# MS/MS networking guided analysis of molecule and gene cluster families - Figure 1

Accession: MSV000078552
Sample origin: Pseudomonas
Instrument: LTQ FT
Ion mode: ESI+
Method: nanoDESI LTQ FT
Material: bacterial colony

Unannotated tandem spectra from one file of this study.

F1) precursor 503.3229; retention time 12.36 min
234.160 <34>
271.159 <19>
276.205 <23>
381.259 <28>
382.249 <46>
389.347 <25>
458.061 <18>
459.315 <22>
484.285 <64>
485.258 <100>
486.285 <43>
493.077 <57>
493.984 <88>
494.878 <38>

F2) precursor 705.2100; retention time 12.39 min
363.074 <10>
391.344 <31>
409.324 <10>
533.313 <10>
543.206 <9>
563.486 <100>
564.520 <25>
588.580 <12>
659.144 <10>
660.372 <11>
685.414 <27>
686.375 <39>
687.419 <48>
695.068 <19>

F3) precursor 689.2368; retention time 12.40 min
347.155 <40>
365.120 <28>
467.265 <7>
509.138 <79>
510.143 <16>
516.624 <6>
527.178 <100>
528.285 <20>
569.101 <7>
629.172 <63>
630.236 <16>
670.343 <7>
671.265 <23>
672.254 <8>

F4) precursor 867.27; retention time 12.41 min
525.143 <21>
705.140 <57>
746.449 <28>
759.898 <13>
804.189 <13>
805.471 <15>
807.137 <100>
808.337 <30>
822.434 <17>
847.532 <34>
848.332 <27>
849.059 <30>
849.697 <30>
850.399 <20>

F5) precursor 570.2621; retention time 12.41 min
407.028 <24>
454.470 <22>
456.297 <31>
479.214 <20>
488.142 <22>
509.188 <24>
514.239 <18>
525.318 <17>
526.396 <30>
551.242 <83>
552.363 <100>
553.425 <28>
560.103 <63>
561.019 <62>

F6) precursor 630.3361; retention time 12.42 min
467.118 <27>
482.298 <17>
484.304 <18>
514.289 <20>
516.280 <26>
572.519 <20>
582.710 <18>
585.301 <22>
608.430 <17>
611.154 <95>
612.233 <100>
613.323 <58>
620.136 <41>
621.273 <43>

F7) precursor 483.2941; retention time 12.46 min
256.112 <7>
258.123 <38>
361.323 <7>
362.430 <33>
363.287 <100>
364.269 <21>

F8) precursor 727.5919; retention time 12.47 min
607.084 <24>
613.302 <21>
682.527 <23>
683.398 <65>
684.409 <38>
692.404 <14>
696.979 <18>
698.443 <14>
708.318 <56>
709.314 <100>
710.282 <64>
711.320 <16>
717.510 <31>
718.594 <18>

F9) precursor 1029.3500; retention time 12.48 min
705.116 <22>
849.260 <17>
867.301 <39>
868.274 <10>
909.241 <10>
925.818 <5>
969.178 <100>
970.268 <23>
1010.338 <7>
1011.290 <17>

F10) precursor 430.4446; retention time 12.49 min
203.155 <52>
229.158 <21>
313.388 <21>
369.367 <22>
370.417 <21>
385.096 <21>
387.280 <20>
393.823 <29>
411.267 <59>
412.274 <100>
413.264 <71>
417.103 <20>
421.028 <82>
422.125 <74>

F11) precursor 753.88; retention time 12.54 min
429.210 <20>
593.278 <15>
624.283 <21>
638.401 <16>
639.462 <21>
708.249 <21>
709.412 <41>
710.358 <29>
734.407 <59>
735.355 <100>
736.285 <49>
737.220 <18>
743.531 <30>
744.498 <27>

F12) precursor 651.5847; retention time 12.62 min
333.278 <9>
335.323 <4>
351.246 <67>
352.294 <14>
359.388 <16>
369.283 <21>
377.307 <100>
378.302 <24>
395.294 <40>
396.411 <8>
632.598 <10>
633.420 <64>
634.473 <28>

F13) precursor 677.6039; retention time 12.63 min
335.382 <4>
359.290 <15>
377.294 <100>
378.318 <23>
395.311 <31>
396.355 <7>
658.729 <11>
659.472 <39>
660.414 <16>

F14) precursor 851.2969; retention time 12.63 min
347.164 <18>
365.206 <7>
509.204 <54>
527.265 <61>
528.303 <6>
629.177 <8>
671.211 <62>
672.278 <11>
689.185 <100>
690.260 <17>
731.212 <12>
791.247 <91>
792.263 <17>
833.324 <14>

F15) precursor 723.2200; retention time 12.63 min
381.128 <28>
408.048 <21>
439.367 <17>
515.386 <17>
528.063 <28>
594.394 <23>
632.371 <24>
663.025 <18>
678.267 <24>
687.376 <18>
704.337 <100>
705.215 <90>
706.211 <45>
713.562 <43>

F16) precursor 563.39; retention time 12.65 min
391.418 <19>
398.480 <15>
431.087 <31>
447.474 <29>
498.729 <15>
503.171 <23>
518.493 <20>
534.757 <16>
544.264 <100>
545.177 <97>
546.288 <18>
550.302 <16>
553.312 <72>
554.069 <45>

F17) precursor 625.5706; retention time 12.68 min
305.370 <5>
333.292 <14>
351.264 <100>
352.316 <7>
369.296 <36>
606.455 <12>
607.352 <46>

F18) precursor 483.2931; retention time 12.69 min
256.017 <29>
361.287 <100>
362.294 <23>
463.134 <4>

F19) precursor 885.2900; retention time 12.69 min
569.171 <20>
570.164 <50>
571.207 <20>
690.119 <24>
769.469 <17>
839.266 <30>
840.368 <25>
841.443 <33>
842.441 <17>
849.758 <20>
865.464 <62>
866.448 <100>
867.390 <100>
868.352 <31>

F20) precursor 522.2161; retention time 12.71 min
279.245 <20>
296.189 <30>
359.224 <16>
458.341 <15>
465.202 <16>
477.238 <16>
491.849 <14>
503.213 <100>
504.201 <69>
505.383 <33>
509.591 <20>
511.729 <30>
512.526 <99>
513.561 <34>

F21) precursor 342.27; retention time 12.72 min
116.030 <100>
323.335 <6>
324.319 <24>
325.291 <16>
326.285 <5>
332.946 <5>
333.888 <5>

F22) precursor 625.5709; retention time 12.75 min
323.335 <9>
324.856 <8>
333.253 <10>
349.264 <73>
351.320 <54>
367.394 <27>
369.245 <23>
377.279 <12>
579.359 <9>
604.322 <23>
605.349 <100>
606.384 <13>
613.573 <23>
614.616 <9>

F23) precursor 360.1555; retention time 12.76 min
129.139 <8>
147.133 <9>
213.179 <15>
227.147 <7>
228.155 <12>
229.270 <9>
315.095 <7>
325.001 <100>
341.205 <33>
342.236 <33>
343.153 <13>
344.148 <7>
350.117 <11>
350.908 <25>

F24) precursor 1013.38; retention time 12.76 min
347.204 <9>
509.166 <33>
527.230 <28>
671.196 <43>
689.199 <72>
690.281 <9>
791.332 <9>
833.250 <52>
851.268 <89>
852.333 <19>
893.227 <24>
953.191 <100>
954.289 <33>
995.121 <17>

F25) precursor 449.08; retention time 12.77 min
175.136 <16>
221.016 <55>
222.172 <48>
223.044 <57>
255.025 <15>
359.110 <16>
365.262 <18>
381.082 <78>
403.037 <100>
430.221 <58>
431.232 <43>
439.396 <32>
440.209 <19>
440.836 <12>

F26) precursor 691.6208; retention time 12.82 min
373.381 <16>
391.318 <100>
392.379 <19>
409.359 <35>
509.206 <18>
510.225 <45>
527.225 <21>
528.282 <56>
529.219 <14>
549.474 <15>
630.250 <46>
672.259 <29>
673.432 <62>
674.332 <28>

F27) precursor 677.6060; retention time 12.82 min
336.313 <8>
359.323 <10>
360.356 <11>
377.404 <87>
378.384 <100>
379.379 <29>
395.342 <33>
396.393 <38>
397.462 <11>
507.452 <27>
508.394 <12>
660.379 <79>
661.400 <44>
662.426 <15>

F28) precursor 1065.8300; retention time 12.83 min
616.351 <14>
722.094 <12>
722.991 <13>
833.372 <16>
902.061 <12>
903.061 <18>
1000.617 <13>
1020.175 <13>
1021.585 <13>
1029.426 <13>
1046.532 <40>
1047.413 <100>
1048.569 <49>
1050.531 <21>

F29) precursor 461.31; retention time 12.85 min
218.134 <9>
219.150 <13>
226.238 <8>
234.069 <34>
235.073 <17>
236.178 <100>
248.104 <5>
343.334 <5>
425.192 <5>
442.163 <22>
443.268 <15>
444.292 <9>
451.521 <13>
452.486 <9>

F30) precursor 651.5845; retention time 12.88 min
307.324 <10>
331.358 <12>
349.301 <80>
367.289 <36>
377.308 <55>
395.361 <17>
612.322 <8>
613.365 <8>
630.193 <29>
631.308 <100>
632.340 <17>
638.860 <10>
639.626 <17>
640.466 <8>

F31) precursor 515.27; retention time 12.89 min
272.073 <7>
344.059 <5>
353.030 <9>
393.331 <45>
394.303 <100>
395.273 <79>
396.290 <14>
425.240 <6>
434.269 <16>
496.283 <7>
497.230 <8>
498.094 <8>
505.035 <8>
506.469 <5>

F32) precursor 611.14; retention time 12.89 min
355.129 <45>
482.317 <23>
495.229 <20>
496.272 <20>
497.155 <15>
549.576 <14>
550.411 <13>
567.238 <15>
583.348 <13>
592.211 <100>
593.284 <87>
594.333 <22>
600.968 <60>
601.964 <29>

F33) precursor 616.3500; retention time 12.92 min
273.018 <8>
498.323 <14>
499.377 <8>
502.291 <8>
543.100 <6>
556.539 <7>
557.232 <100>
558.221 <45>
571.251 <7>
597.255 <21>
598.255 <35>
599.293 <14>
606.194 <11>
607.035 <9>

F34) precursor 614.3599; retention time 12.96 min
270.992 <89>
443.302 <34>
482.475 <17>
484.139 <21>
496.438 <16>
497.376 <49>
500.308 <22>
555.217 <30>
556.274 <19>
569.229 <20>
595.326 <77>
596.261 <100>
597.322 <28>
604.404 <40>

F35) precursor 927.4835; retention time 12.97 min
533.391 <27>
584.113 <20>
585.108 <23>
765.509 <32>
806.168 <20>
851.310 <33>
852.253 <50>
883.376 <24>
890.468 <22>
907.509 <44>
908.397 <94>
909.436 <100>
910.376 <44>
911.519 <24>

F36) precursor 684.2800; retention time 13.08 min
555.280 <17>
568.371 <20>
569.396 <16>
570.306 <18>
571.295 <24>
594.143 <16>
639.453 <19>
640.427 <20>
664.654 <23>
665.342 <100>
666.233 <89>
667.337 <31>
674.107 <65>
675.609 <21>

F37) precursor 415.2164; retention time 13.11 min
119.136 <9>
229.229 <5>
378.395 <8>
396.271 <100>
397.296 <24>
398.273 <4>
405.094 <9>
405.979 <13>

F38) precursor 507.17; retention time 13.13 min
254.995 <17>
264.242 <33>
310.216 <96>
336.239 <39>
345.197 <76>
407.083 <33>
417.235 <49>
426.121 <100>
462.283 <18>
488.197 <59>
489.248 <64>
497.023 <27>
497.991 <52>
498.859 <16>

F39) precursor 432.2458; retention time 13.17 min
303.145 <11>
385.097 <11>
387.219 <12>
395.360 <12>
396.352 <13>
413.245 <64>
414.250 <66>
415.219 <100>
417.457 <11>
420.214 <14>
422.064 <40>
423.008 <51>
423.930 <26>
425.105 <16>

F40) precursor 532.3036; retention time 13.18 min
400.287 <14>
411.273 <15>
416.316 <23>
417.418 <16>
442.245 <17>
471.297 <14>
487.347 <15>
499.847 <16>
503.815 <15>
513.328 <100>
514.303 <84>
515.358 <24>
522.131 <61>
522.974 <62>

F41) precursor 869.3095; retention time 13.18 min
527.312 <24>
698.479 <16>
705.376 <19>
706.229 <26>
707.195 <16>
771.136 <19>
808.120 <100>
809.027 <38>
832.324 <14>
849.723 <23>
850.385 <38>
851.293 <44>
852.193 <31>
859.838 <24>

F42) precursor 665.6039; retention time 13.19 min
351.259 <15>
369.711 <9>
373.393 <18>
391.348 <100>
392.452 <15>
409.405 <35>
499.126 <9>
524.067 <17>
542.234 <12>
646.249 <33>
647.361 <71>
648.306 <31>
655.146 <13>
656.068 <17>

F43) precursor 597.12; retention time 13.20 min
255.020 <100>
344.313 <15>
345.195 <16>
353.159 <12>
425.177 <16>
426.145 <26>
434.292 <32>
506.259 <23>
507.415 <12>
515.346 <24>
578.229 <36>
579.257 <35>
587.582 <25>
588.707 <11>

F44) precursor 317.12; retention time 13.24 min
129.029 <21>
130.129 <22>
147.048 <55>
196.093 <30>
203.129 <24>
227.059 <22>
228.180 <27>
272.220 <28>
280.115 <28>
298.159 <96>
299.177 <100>
300.196 <42>
308.333 <69>
310.323 <25>

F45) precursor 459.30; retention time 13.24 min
203.246 <22>
226.200 <31>
232.189 <19>
234.075 <78>
244.223 <23>
381.084 <21>
398.432 <23>
414.267 <24>
423.350 <21>
440.257 <100>
441.383 <79>
442.323 <28>
449.120 <37>
449.904 <63>

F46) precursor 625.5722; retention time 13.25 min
333.367 <10>
334.327 <13>
351.343 <74>
352.358 <98>
353.349 <14>
369.301 <27>
370.340 <37>
371.299 <6>
543.110 <5>
580.949 <6>
608.431 <100>
609.423 <23>
610.341 <5>
617.583 <8>

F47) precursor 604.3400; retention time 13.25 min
353.107 <24>
456.371 <14>
513.506 <14>
527.271 <46>
543.391 <19>
560.320 <14>
567.259 <15>
568.250 <17>
569.288 <17>
585.291 <100>
586.306 <79>
587.284 <41>
594.225 <64>
595.172 <50>

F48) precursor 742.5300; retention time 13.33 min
239.121 <12>
497.383 <11>
498.234 <7>
527.289 <100>
601.329 <10>
615.264 <7>
681.281 <7>
697.320 <9>
698.526 <10>
699.376 <17>
723.484 <19>
724.431 <33>
725.438 <36>
733.110 <14>

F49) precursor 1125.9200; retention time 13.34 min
781.487 <32>
791.244 <20>
926.472 <52>
927.552 <38>
954.270 <20>
1008.618 <28>
1010.448 <22>
1014.428 <21>
1096.036 <26>
1106.315 <39>
1107.398 <100>
1108.299 <62>
1109.269 <18>
1111.992 <26>

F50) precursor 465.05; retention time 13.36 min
240.056 <49>
241.093 <100>
353.156 <19>
404.441 <23>
406.057 <19>
407.308 <17>
418.075 <20>
421.399 <24>
446.193 <57>
447.167 <25>
448.226 <74>
449.268 <33>
455.153 <60>
456.249 <40>

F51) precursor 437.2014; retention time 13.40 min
303.169 <100>
304.300 <14>
316.167 <10>
346.166 <13>
354.870 <13>
377.130 <11>
401.126 <10>
407.255 <18>
418.174 <45>
419.189 <44>
420.180 <18>
427.082 <25>
428.068 <32>
428.838 <11>

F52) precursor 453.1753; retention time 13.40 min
337.381 <23>
343.239 <23>
365.125 <49>
381.049 <22>
396.160 <25>
410.223 <25>
411.220 <30>
427.407 <23>
436.247 <58>
437.294 <100>
438.240 <53>
442.540 <31>
445.031 <90>
446.078 <86>

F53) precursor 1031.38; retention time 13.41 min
688.359 <10>
705.285 <13>
706.410 <13>
850.195 <20>
851.279 <11>
867.523 <14>
868.221 <55>
869.275 <16>
969.301 <12>
970.249 <100>
971.270 <43>
972.352 <18>
1012.288 <21>
1013.308 <20>

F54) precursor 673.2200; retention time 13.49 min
510.236 <33>
525.365 <16>
526.292 <17>
543.420 <18>
557.369 <17>
559.388 <45>
628.300 <18>
629.272 <15>
642.638 <16>
654.271 <100>
655.332 <82>
656.377 <37>
663.146 <47>
664.356 <17>

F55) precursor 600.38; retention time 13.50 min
255.102 <16>
257.084 <48>
454.364 <15>
482.528 <55>
483.320 <100>
555.292 <23>
556.360 <29>
563.306 <15>
569.479 <16>
581.284 <81>
582.289 <98>
583.326 <42>
590.140 <34>
591.173 <53>

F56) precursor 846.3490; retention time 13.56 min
602.248 <11>
603.437 <12>
699.345 <12>
730.447 <10>
764.456 <10>
785.302 <10>
801.552 <22>
802.476 <18>
810.292 <13>
823.413 <12>
826.673 <20>
827.505 <100>
828.437 <50>
829.303 <26>

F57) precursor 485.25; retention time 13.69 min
258.056 <27>
259.087 <21>
363.316 <29>
364.309 <100>
365.262 <17>
466.303 <10>
467.299 <16>
468.205 <8>
475.107 <8>
476.005 <8>
476.987 <5>

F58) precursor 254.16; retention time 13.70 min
164.999 <15>
176.924 <5>
194.084 <74>
195.096 <100>
209.017 <5>
212.105 <4>
220.190 <4>
235.100 <6>
236.133 <12>
237.107 <44>

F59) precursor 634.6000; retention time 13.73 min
486.212 <16>
514.391 <16>
518.280 <32>
575.277 <17>
590.336 <31>
597.279 <18>
598.360 <20>
611.620 <25>
615.292 <80>
616.195 <100>
617.183 <52>
618.469 <18>
624.526 <73>
625.537 <24>

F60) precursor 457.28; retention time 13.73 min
229.058 <26>
234.016 <11>
244.220 <15>
245.247 <25>
343.203 <12>
380.358 <14>
398.377 <23>
421.114 <13>
438.178 <100>
439.188 <57>
440.181 <37>
447.054 <22>
447.992 <42>
448.949 <24>

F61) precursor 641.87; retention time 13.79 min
467.384 <17>
510.351 <15>
511.311 <21>
525.385 <21>
527.236 <19>
569.219 <17>
596.446 <16>
597.323 <24>
622.348 <65>
623.326 <100>
624.257 <60>
631.657 <47>
632.402 <31>
633.050 <17>

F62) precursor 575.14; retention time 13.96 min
346.211 <24>
461.296 <23>
474.731 <18>
485.209 <22>
530.180 <18>
531.204 <15>
538.547 <15>
539.353 <13>
556.262 <100>
557.362 <74>
558.344 <19>
562.123 <13>
565.129 <39>
565.989 <35>

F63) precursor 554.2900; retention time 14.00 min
211.096 <14>
432.991 <14>
439.172 <13>
441.283 <14>
508.389 <13>
509.192 <23>
510.042 <16>
517.279 <15>
518.388 <16>
535.238 <100>
536.240 <76>
537.234 <39>
544.059 <83>
545.179 <44>

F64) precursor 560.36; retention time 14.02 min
365.142 <7>
428.154 <8>
469.108 <100>
470.140 <27>
513.151 <9>
515.407 <8>
517.373 <9>
541.185 <50>
542.181 <39>
543.208 <32>
544.397 <9>
549.753 <18>
550.628 <27>
551.648 <25>

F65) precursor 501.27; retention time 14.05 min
274.133 <7>
275.175 <7>
298.274 <6>
378.696 <7>
379.333 <38>
380.270 <100>
381.291 <36>
382.199 <6>
429.208 <13>
482.211 <17>
483.170 <14>
484.117 <10>
491.565 <12>
492.985 <6>

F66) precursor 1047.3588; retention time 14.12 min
544.172 <21>
796.617 <21>
832.261 <22>
915.354 <21>
931.022 <21>
950.688 <20>
966.988 <21>
1003.080 <27>
1004.359 <22>
1005.460 <29>
1012.387 <26>
1030.178 <100>
1031.254 <97>
1032.218 <35>

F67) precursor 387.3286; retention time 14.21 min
240.208 <9>
255.113 <8>
260.228 <12>
274.260 <12>
288.204 <11>
295.972 <8>
340.146 <8>
342.217 <15>
351.217 <11>
353.333 <9>
368.243 <100>
369.233 <93>
370.304 <35>
377.420 <48>

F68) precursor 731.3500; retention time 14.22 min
537.207 <30>
569.235 <26>
589.506 <52>
590.546 <39>
617.387 <25>
671.222 <29>
687.551 <30>
688.535 <22>
695.349 <23>
712.297 <42>
713.335 <87>
714.205 <100>
715.142 <40>
723.133 <20>

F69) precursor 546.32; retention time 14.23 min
295.190 <11>
365.297 <9>
399.224 <11>
415.188 <100>
432.394 <11>
499.136 <12>
523.560 <9>
527.230 <44>
528.297 <44>
529.311 <33>
535.664 <27>
536.578 <34>
537.320 <20>
537.985 <10>

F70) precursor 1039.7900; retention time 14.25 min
696.444 <14>
753.159 <14>
780.262 <16>
918.883 <13>
990.489 <13>
994.397 <19>
995.390 <16>
996.508 <18>
1000.488 <12>
1008.252 <18>
1020.399 <100>
1021.416 <83>
1022.338 <54>
1024.473 <16>

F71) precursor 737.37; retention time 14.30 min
423.192 <15>
482.993 <19>
542.238 <14>
608.315 <19>
621.335 <14>
647.134 <14>
692.286 <30>
693.424 <18>
701.271 <15>
718.234 <100>
719.234 <84>
720.289 <26>
727.138 <51>
727.896 <20>

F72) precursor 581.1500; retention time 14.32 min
238.978 <100>
365.272 <5>
415.195 <5>
452.292 <8>
467.449 <7>
536.281 <9>
537.445 <9>
543.973 <6>
545.046 <6>
562.228 <37>
563.366 <31>
564.361 <9>
571.032 <28>
572.103 <25>

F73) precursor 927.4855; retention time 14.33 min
533.199 <76>
596.142 <39>
677.225 <24>
806.513 <20>
851.068 <19>
883.385 <21>
884.523 <30>
892.206 <20>
893.304 <22>
899.359 <24>
909.598 <37>
910.384 <89>
911.313 <100>
912.280 <48>

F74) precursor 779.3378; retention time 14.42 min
637.461 <29>
650.301 <15>
661.402 <15>
704.950 <37>
734.504 <25>
735.470 <60>
742.294 <17>
743.316 <16>
760.345 <93>
761.326 <100>
762.328 <35>
766.517 <15>
769.057 <42>
770.115 <34>

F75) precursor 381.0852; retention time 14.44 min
173.123 <16>
251.169 <16>
253.128 <16>
324.385 <17>
337.008 <18>
350.326 <13>
364.199 <100>
365.286 <69>
366.188 <31>
370.906 <21>
373.131 <53>
374.040 <57>
374.880 <29>
376.157 <19>

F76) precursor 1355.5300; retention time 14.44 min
1011.153 <20>
1029.245 <43>
1030.244 <21>
1071.249 <23>
1173.152 <21>
1174.362 <24>
1191.218 <68>
1192.336 <54>
1233.237 <100>
1234.266 <70>
1235.285 <30>
1293.214 <97>
1294.293 <92>
1295.283 <28>

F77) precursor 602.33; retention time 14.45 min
454.317 <18>
455.223 <16>
484.395 <47>
527.241 <72>
528.372 <19>
543.041 <33>
557.277 <25>
566.253 <16>
570.741 <19>
583.236 <100>
584.313 <79>
585.286 <26>
592.627 <54>
593.597 <28>

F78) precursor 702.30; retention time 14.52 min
498.243 <15>
554.136 <16>
573.298 <19>
586.443 <29>
587.482 <21>
654.986 <16>
657.149 <17>
658.293 <15>
682.559 <15>
683.329 <98>
684.330 <100>
685.352 <60>
686.302 <22>
692.068 <61>

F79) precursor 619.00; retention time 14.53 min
472.225 <15>
503.348 <23>
504.314 <14>
559.262 <45>
560.253 <55>
574.293 <26>
582.462 <13>
588.224 <15>
600.299 <100>
601.274 <70>
602.309 <24>
607.331 <14>
608.837 <22>
609.601 <49>

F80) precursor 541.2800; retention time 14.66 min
421.233 <100>
426.327 <15>
427.246 <13>
496.208 <13>
497.143 <16>
498.283 <16>
510.254 <14>
522.339 <63>
523.315 <69>
524.368 <28>
528.848 <13>
531.009 <51>
531.963 <68>
532.951 <18>

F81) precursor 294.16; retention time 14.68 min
129.149 <10>
234.163 <9>
247.169 <52>
248.109 <18>
249.242 <19>
250.158 <7>
251.171 <7>
251.978 <8>
253.107 <8>
257.124 <7>
264.766 <9>
275.101 <72>
276.095 <100>
277.125 <31>

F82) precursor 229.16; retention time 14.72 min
70.074 <14>
85.931 <8>
115.952 <100>
169.133 <8>
183.092 <8>
184.132 <6>
211.178 <40>
212.133 <9>

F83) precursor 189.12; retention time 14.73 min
86.057 <5>
126.034 <100>
143.076 <67>
146.045 <14>
171.087 <8>

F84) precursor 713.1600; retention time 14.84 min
581.343 <16>
583.333 <19>
597.441 <20>
651.615 <20>
668.219 <21>
669.463 <24>
676.173 <18>
693.452 <73>
694.424 <100>
695.310 <52>
696.209 <24>
702.367 <18>
703.150 <44>
703.853 <22>

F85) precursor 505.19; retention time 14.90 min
263.174 <12>
373.228 <21>
387.205 <14>
389.262 <14>
391.186 <18>
415.208 <15>
461.304 <15>
468.195 <12>
469.239 <10>
486.230 <100>
487.178 <70>
488.263 <15>
495.072 <38>
496.111 <49>

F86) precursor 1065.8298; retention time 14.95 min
591.330 <7>
753.187 <19>
850.626 <6>
851.253 <100>
852.380 <23>
919.405 <4>
1035.802 <5>
1048.361 <13>
1049.296 <14>
1050.346 <13>
1051.223 <5>

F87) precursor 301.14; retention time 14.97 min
186.174 <10>
203.118 <12>
205.054 <22>
210.207 <11>
211.087 <16>
228.117 <11>
256.118 <22>
257.164 <14>
273.209 <18>
278.279 <20>
282.056 <59>
283.105 <100>
284.138 <61>
285.223 <22>

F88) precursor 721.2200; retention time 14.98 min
439.351 <23>
527.250 <23>
557.435 <21>
574.359 <18>
578.595 <21>
593.331 <18>
675.154 <26>
684.109 <20>
701.451 <88>
702.408 <100>
703.320 <91>
704.309 <40>
710.638 <35>
711.629 <31>

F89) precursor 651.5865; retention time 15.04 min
351.269 <36>
352.321 <42>
353.348 <7>
359.315 <7>
360.365 <10>
369.326 <13>
370.317 <15>
377.320 <45>
378.374 <73>
379.337 <16>
395.290 <16>
396.331 <25>
634.419 <100>
635.460 <33>

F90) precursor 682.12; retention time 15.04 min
268.126 <20>
377.331 <20>
378.344 <44>
379.342 <45>
380.457 <38>
396.350 <14>
397.304 <18>
398.457 <14>
662.385 <100>
663.380 <62>
664.435 <52>
665.358 <22>
671.922 <32>
673.166 <16>
